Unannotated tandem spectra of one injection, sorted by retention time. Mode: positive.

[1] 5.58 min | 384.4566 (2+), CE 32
m/z         Height (%)
84.0810     14
86.0965     38
87.0555     10
110.0716    100
164.1189    12
209.1408    20
237.1364    18
334.1541    18
352.1636    16
479.2267    10

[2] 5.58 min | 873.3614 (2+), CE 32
m/z         Height (%)
256.1441    4
400.1432    4
611.7592    3
633.2778    4
753.3167    3
864.8655    3
873.3622    100
1085.4493   10
1086.4546   4
1222.5256   3

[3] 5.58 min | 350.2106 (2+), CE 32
m/z         Height (%)
70.0648     100
72.0805     62
84.0444     62
130.0497    61
136.0765    62
147.0767    62
173.1288    89
239.1498    47
256.1758    51
553.3524    47

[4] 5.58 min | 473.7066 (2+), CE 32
m/z         Height (%)
84.0444     20
84.0807     11
86.0961     16
110.0715    100
129.1032    12
209.1399    19
237.1341    9
404.2742    11
467.9103    10
473.7051    34

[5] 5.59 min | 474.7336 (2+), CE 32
m/z         Height (%)
70.0652     11
74.0600     11
84.0448     28
84.0810     23
86.0962     25
101.0718    12
110.0715    100
129.1027    27
209.1417    15
468.5789    15

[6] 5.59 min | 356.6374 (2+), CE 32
m/z         Height (%)
70.0653     31
84.0442     41
84.0807     90
93.5961     35
102.0547    47
110.0709    100
112.0295    34
113.0696    42
129.1029    63
164.0436    39

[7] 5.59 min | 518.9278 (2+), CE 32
m/z         Height (%)
72.0808     28
84.0445     50
84.0807     23
86.0965     100
101.0712    25
110.0715    55
129.1026    46
590.8063    16
654.8426    35
655.3364    22

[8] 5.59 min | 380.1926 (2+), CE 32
m/z         Height (%)
110.0714    32
166.0612    7
176.0820    25
204.0767    8
221.1033    83
249.0982    100
267.1086    8
269.1594    4
362.1832    5
380.1929    86

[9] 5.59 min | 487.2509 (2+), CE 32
m/z         Height (%)
72.0808     54
133.4426    11
141.1023    24
169.0977    18
186.1236    100
214.1182    30
532.2680    21
661.3121    29
760.3740    59
761.3865    13

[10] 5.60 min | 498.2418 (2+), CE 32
m/z         Height (%)
72.0808     100
84.0444     49
84.0809     24
86.0965     91
101.0711    22
102.0551    31
110.0714    41
129.1023    35
130.0501    22
185.1650    37

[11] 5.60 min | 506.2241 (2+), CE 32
m/z         Height (%)
70.0654     37
72.0808     56
84.0445     51
84.0811     35
86.0966     76
110.0715    100
129.1022    49
201.1233    63
347.1657    44
644.2892    33

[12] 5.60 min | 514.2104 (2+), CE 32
m/z         Height (%)
72.0810     17
84.0808     11
86.0964     22
110.0714    100
111.0750    18
183.1125    13
209.1388    16
385.2211    11
401.1800    23
470.8882    12

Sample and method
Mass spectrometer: Thermo Q Exactive HF-X Orbitrap
Run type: pooled QC
Sample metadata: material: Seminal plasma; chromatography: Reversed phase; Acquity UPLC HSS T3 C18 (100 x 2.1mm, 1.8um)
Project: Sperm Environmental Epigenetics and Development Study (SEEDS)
